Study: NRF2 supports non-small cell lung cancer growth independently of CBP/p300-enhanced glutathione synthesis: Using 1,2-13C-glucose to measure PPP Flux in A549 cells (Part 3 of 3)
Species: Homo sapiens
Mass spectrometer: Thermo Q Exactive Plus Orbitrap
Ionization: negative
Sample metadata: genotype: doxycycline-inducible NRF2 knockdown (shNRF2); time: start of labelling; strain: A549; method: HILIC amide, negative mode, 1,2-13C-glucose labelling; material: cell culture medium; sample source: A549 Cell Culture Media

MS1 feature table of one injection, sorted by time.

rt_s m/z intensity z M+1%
64 159.067 9.2e5 - -
64 105.045 7.9e5 - -
64 148.051 7.7e5 - -
64 121.051 7.5e5 - -
64 136.051 6.8e5 - -
64 147.067 6.8e5 - -
64 122.035 5.9e5 - -
64 134.071 5.6e5 - -
64 117.020 5.6e5 - -
64 134.035 5.5e5 - -
64 138.066 5.3e5 1 6
64 144.056 5.2e5 1 8
64 104.024 5.2e5 - -
64 96.055 4.8e5 - -
64 82.029 4.7e5 - -
64 173.082 4.6e5 - -
64 172.062 4.6e5 - -
64 95.024 4.6e5 - -
64 146.071 4.1e5 - -
64 108.055 3.9e5 - -
64 107.024 3.7e5 - -
64 177.077 3.6e5 - -
64 213.089 3.6e5 - -
64 82.040 3.5e5 - -
64 184.062 3.4e5 - -
64 93.008 3.2e5 - -
64 135.066 3.1e5 - -
64 183.067 2.9e5 - -
64 149.046 2.8e5 - -
64 142.040 2.8e5 - -
64 212.094 2.8e5 - -
64 121.040 2.6e5 - -
64 210.078 2.6e5 - -
64 143.035 2.5e5 - -
64 155.035 2.4e5 - -
64 108.019 2.4e5 - -
64 93.019 2.2e5 - -
64 178.061 2.2e5 - -
64 160.051 2.2e5 - -
64 208.934 2.1e5 - -
64 160.062 2.0e5 - -
64 173.046 1.9e5 - -
64 120.019 1.8e5 - -
64 170.046 1.8e5 - -
64 115.029 1.7e5 - -
64 196.062 1.7e5 - -
64 214.073 1.6e5 - -
64 347.200 1.6e5 - -
64 94.040 1.6e5 - -
64 65.997 1.5e5 - -
64 164.046 1.5e5 - -
64 191.093 1.4e5 - -
64 182.046 1.4e5 - -
64 146.035 1.4e5 - -
64 228.089 1.3e5 - -
64 135.030 1.2e5 - -
64 139.050 1.2e5 - -
64 172.070 1.2e5 - -
64 266.116 1.2e5 - -
64 241.181 1.2e5 - -
64 146.046 1.1e5 - -
64 79.029 1.1e5 - -
64 123.066 1.1e5 - -
64 192.077 1.1e5 - -
64 180.077 1.1e5 - -
65 224.094 1.5e5 - -
65 117.045 1.2e5 - -
66 157.122 1.3e6 1 10
66 165.077 1.9e5 - -
66 134.059 1.1e5 - -
66 97.039 5.2e5 - -
66 68.013 5.1e5 - -
66 66.008 4.9e5 - -
66 67.029 2.4e5 - -
66 80.024 1.5e5 - -
66 204.089 1.2e5 - -
66 94.003 1.1e5 - -
67 229.084 1.2e5 - -
67 129.990 1.0e5 - -
67 210.949 2.2e5 1 18
67 227.105 1.9e5 - -
67 251.105 1.3e5 - -
67 211.946 2.7e5 - -
68 91.029 1.6e6 - -
68 225.926 7.2e5 - -
68 161.913 5.5e5 - -
68 353.049 3.7e5 1 24
68 243.899 2.3e5 - -
68 259.166 1.9e5 - -
68 315.254 2.2e5 1 32
68 124.050 1.1e6 - -
68 118.040 7.9e5 - -
68 221.874 1.3e5 - -
68 60.017 2.8e5 - -
69 116.927 7.6e5 - -
69 401.088 2.2e5 1 19
69 225.007 6.1e5 - -
69 306.014 2.8e5 - -
70 120.056 1.2e6 - -
70 122.035 3.8e5 - -
70 106.004 2.3e5 - -
70 106.036 2.0e5 - -
70 106.076 1.9e5 - -
70 89.013 1.6e5 - -
70 172.070 1.1e5 - -
71 130.991 1.3e6 - -
71 129.055 8.8e5 1 6
71 134.894 6.2e5 - -
71 143.107 5.0e5 - -
71 209.118 4.6e5 1 17
71 136.891 2.1e5 - -
71 151.042 1.9e5 - -
71 118.029 1.6e5 - -
71 159.938 1.1e5 - -
71 190.883 1.1e5 - -
71 330.032 4.5e5 - -
71 90.018 1.3e5 - -
71 125.042 1.1e5 - -
71 112.984 5.2e5 - -
71 158.938 4.3e5 - -
71 156.000 2.4e5 - -
71 169.877 2.3e5 - -
71 126.904 1.6e5 - -
71 201.025 1.5e5 - -
71 278.000 1.4e5 - -
71 136.990 1.4e5 - -
71 390.847 1.3e5 - -
72 165.018 8.1e5 1 11
72 383.881 4.2e5 - -
72 227.201 3.0e5 - -
72 123.901 2.0e5 - -
72 149.993 2.0e5 - -
72 313.931 1.8e5 - -
72 281.248 1.8e5 - -
72 241.217 1.6e5 - -
72 392.847 1.6e5 - -
72 134.864 1.5e5 - -
72 142.974 1.2e5 - -
72 167.836 1.2e5 - -
72 156.004 1.2e5 - -
72 187.047 1.2e5 - -
72 127.947 1.1e5 - -
72 217.003 1.7e6 1 8
72 119.034 1.6e6 1 7
72 194.905 1.1e6 - -
72 135.970 9.3e5 - -
72 127.000 8.7e5 - -
72 156.990 8.2e5 - -
72 249.970 6.8e5 - -
72 256.236 6.4e5 1 11
72 235.953 6.2e5 - -
72 265.075 6.0e5 1 12
72 337.906 5.8e5 - -
72 117.927 5.8e5 - -
72 267.090 5.3e5 - -
72 381.882 5.1e5 - -
72 115.002 4.8e5 - -
72 208.934 4.4e5 - -
72 114.935 4.1e5 - -
72 215.014 3.2e5 - -
72 167.877 2.9e5 - -
72 98.023 2.8e5 - -
72 62.243 2.7e5 - -
72 133.991 2.6e5 - -
72 114.933 2.5e5 - -
72 236.953 2.4e5 - -
72 339.904 2.4e5 - -
72 185.117 2.3e5 - -
72 311.169 2.3e5 1 17
72 195.905 2.2e5 - -
72 119.946 2.1e5 - -
72 272.883 2.1e5 - -
72 210.931 2.0e5 - -
72 196.994 1.8e5 - -
72 213.186 1.7e5 - -
72 560.876 1.7e5 - -
72 135.019 1.4e5 - -
72 269.248 1.4e5 - -
72 85.003 1.4e5 - -
72 100.932 1.3e5 - -
72 303.013 1.3e5 - -
72 101.034 1.2e5 - -
72 325.184 1.2e5 - -
72 169.833 1.2e5 - -
72 127.075 1.2e5 - -
72 297.153 1.1e5 - -
72 327.057 1.1e5 - -
72 201.113 1.0e5 - -
72 349.251 1.5e6 1 18
72 129.091 7.5e5 1 7
72 95.951 1.9e5 - -
72 199.133 1.8e5 - -
72 305.082 1.6e5 - -
72 112.954 1.5e5 - -
72 160.934 1.3e5 - -
73 124.050 9.5e5 - -
73 66.008 3.8e5 - -
73 83.024 1.5e6 - -
74 90.008 4.4e5 - -
74 117.020 2.2e5 - -
74 143.035 1.3e5 - -
74 106.005 1.2e5 - -
74 231.135 8.1e5 - -
74 396.087 5.2e5 - -
74 136.990 2.6e5 - -
74 217.119 2.5e5 - -
74 295.155 1.3e5 - -
74 415.094 1.2e5 - -
74 255.121 1.1e5 - -
75 289.102 1.3e6 1 11
75 329.233 1.2e6 1 24
75 101.023 9.7e5 - -
75 88.011 8.6e5 - -
75 134.894 6.0e5 - -
75 115.039 4.5e5 - -
75 215.014 3.6e5 - -
75 98.023 3.1e5 - -
75 418.069 2.9e5 - -
75 255.114 2.8e5 - -
75 148.032 2.5e5 - -
75 208.054 2.4e5 - -
75 433.017 2.3e5 - -
75 185.118 2.3e5 - -
75 211.097 2.2e5 - -
75 305.097 2.1e5 - -
75 154.993 2.1e5 - -
75 124.990 1.9e5 - -
75 101.034 1.8e5 - -
75 71.013 1.7e5 - -
75 383.991 1.7e5 - -
75 507.057 1.5e5 - -
75 392.229 1.2e5 - -
75 225.113 1.1e5 - -
75 223.097 1.1e5 - -
75 183.102 1.1e5 - -
75 121.051 7.2e5 - -
75 138.066 3.8e5 - -
75 97.039 3.6e5 - -
75 89.023 1.8e5 - -
75 162.078 1.4e5 - -
75 139.050 1.4e5 - -
75 124.050 1.5e6 - -
75 157.051 1.4e6 - -
75 171.067 1.3e6 - -
75 118.040 1.2e6 - -
75 92.024 1.1e6 - -
75 159.066 1.1e6 - -
75 163.062 1.1e6 - -
75 105.045 1.1e6 - -
75 148.051 1.0e6 - -
75 133.051 9.9e5 - -
75 123.055 9.7e5 1 7
75 116.024 9.3e5 - -
75 186.078 8.4e5 - -
75 136.051 8.1e5 - -
75 122.035 7.1e5 - -
75 147.067 6.9e5 - -
75 150.066 6.3e5 - -
75 95.024 4.8e5 - -
75 162.066 4.6e5 - -
75 110.035 4.4e5 - -
75 183.067 3.5e5 - -
75 142.040 3.5e5 - -
75 200.094 3.4e5 - -
75 185.082 3.3e5 - -
75 187.061 3.2e5 - -
75 108.019 3.1e5 - -
75 169.051 3.0e5 - -
75 117.019 2.7e5 - -
75 155.035 2.6e5 - -
75 216.089 2.4e5 - -
75 201.077 2.0e5 - -
75 146.035 1.9e5 - -
75 94.029 1.8e5 - -
75 224.093 1.6e5 - -
75 166.061 1.5e5 - -
75 170.046 1.4e5 - -
75 93.008 1.4e5 - -
75 137.034 1.2e5 - -
75 125.034 1.2e5 - -
75 135.030 1.1e5 - -
75 390.847 1.1e5 - -
75 187.097 1.0e5 - -
76 307.112 8.5e5 1 15
76 202.987 4.7e5 - -
76 305.172 2.5e5 - -
76 425.124 2.0e5 - -
76 370.108 1.8e5 - -
76 549.104 1.2e5 - -
76 470.216 1.2e5 - -
76 298.060 1.0e5 - -
76 119.016 1.1e6 - -
76 115.075 1.1e6 1 8
76 101.060 8.0e5 - -
76 330.032 7.7e5 - -
76 112.984 5.5e5 - -
76 143.107 4.8e5 1 12
76 115.002 4.8e5 - -
76 69.008 3.3e5 - -
76 303.013 3.1e5 - -
76 185.154 3.1e5 - -
76 167.877 2.9e5 - -
76 201.025 2.7e5 - -
76 87.044 2.6e5 - -
76 249.025 2.6e5 - -
76 143.070 2.2e5 - -
76 134.046 1.8e5 - -
76 196.011 1.8e5 - -
76 278.153 1.2e5 - -
76 190.883 1.1e5 - -
76 213.149 1.1e5 - -
76 227.165 1.1e5 - -
76 305.010 1.0e5 - -
76 135.970 9.5e5 - -
76 232.979 1.8e5 - -
76 146.907 1.4e5 - -
76 125.042 1.4e5 - -
76 96.008 1.2e5 - -
76 302.055 1.2e5 - -
76 129.018 7.5e5 - -
76 123.901 2.3e5 - -
76 328.071 1.1e5 - -
76 116.971 1.1e5 - -
77 117.927 6.0e5 1 11
77 278.001 2.1e5 - -
77 85.028 2.1e5 - -
77 127.075 1.1e5 - -
77 194.905 1.4e6 - -
77 235.953 1.0e6 - -
77 208.934 8.0e5 - -
77 134.035 7.1e5 - -
77 248.847 4.3e5 - -
77 114.935 4.1e5 - -
77 169.877 2.3e5 - -
77 232.924 2.3e5 - -
77 213.186 2.1e5 - -
77 118.029 1.9e5 - -
77 126.904 1.9e5 - -
77 89.042 1.8e5 - -
77 269.248 1.5e5 - -
77 100.932 1.2e5 - -
77 398.124 1.1e5 - -
77 171.138 3.8e5 1 17
77 210.931 3.4e5 - -
77 157.086 2.8e5 - -
77 169.992 2.2e5 - -
77 327.057 2.0e5 - -
77 119.975 1.6e5 - -
77 160.934 1.3e5 - -
77 173.957 1.2e5 - -
77 169.122 1.2e5 - -
77 156.000 2.6e5 - -
78 135.970 9.8e5 - -
78 87.007 5.6e5 - -
78 196.994 3.1e5 - -
78 132.867 2.0e5 - -
78 85.003 1.6e5 - -
78 172.957 1.1e6 - -
78 195.905 2.4e5 - -
78 286.912 1.6e5 - -
78 156.004 1.3e5 - -
78 121.943 1.1e5 - -
78 112.014 1.1e5 - -
78 192.911 1.1e5 - -
78 157.122 4.7e5 1 14
78 199.170 3.2e5 - -
78 383.881 2.6e5 - -
78 272.883 2.4e5 - -
78 213.055 1.8e5 - -
79 119.016 1.1e6 - -
79 130.991 8.0e5 - -
79 156.990 7.9e5 - -
79 179.037 7.4e5 1 9
79 236.953 3.2e5 - -
79 313.931 2.8e5 - -
79 183.138 1.2e5 - -
79 248.956 2.7e5 - -
79 173.003 1.8e5 - -
79 118.926 1.8e5 - -
79 75.007 1.1e5 - -
79 73.028 5.8e5 - -
79 114.933 2.7e5 - -
79 227.201 2.7e5 - -
79 281.248 1.7e5 - -
79 248.994 1.3e5 - -
79 161.913 1.1e5 - -
79 141.091 1.1e5 - -
79 78.918 1.0e6 - -
79 119.946 2.8e5 - -
79 213.982 1.7e5 - -
80 121.028 1.5e6 1 10
80 80.916 1.4e6 - -
80 249.970 7.0e5 - -
80 158.938 4.9e5 - -
80 143.990 1.2e5 - -
80 165.018 1.0e6 1 10
80 337.906 5.1e5 - -
80 311.169 2.5e5 1 17
80 241.217 2.1e5 - -
80 156.998 1.8e5 - -
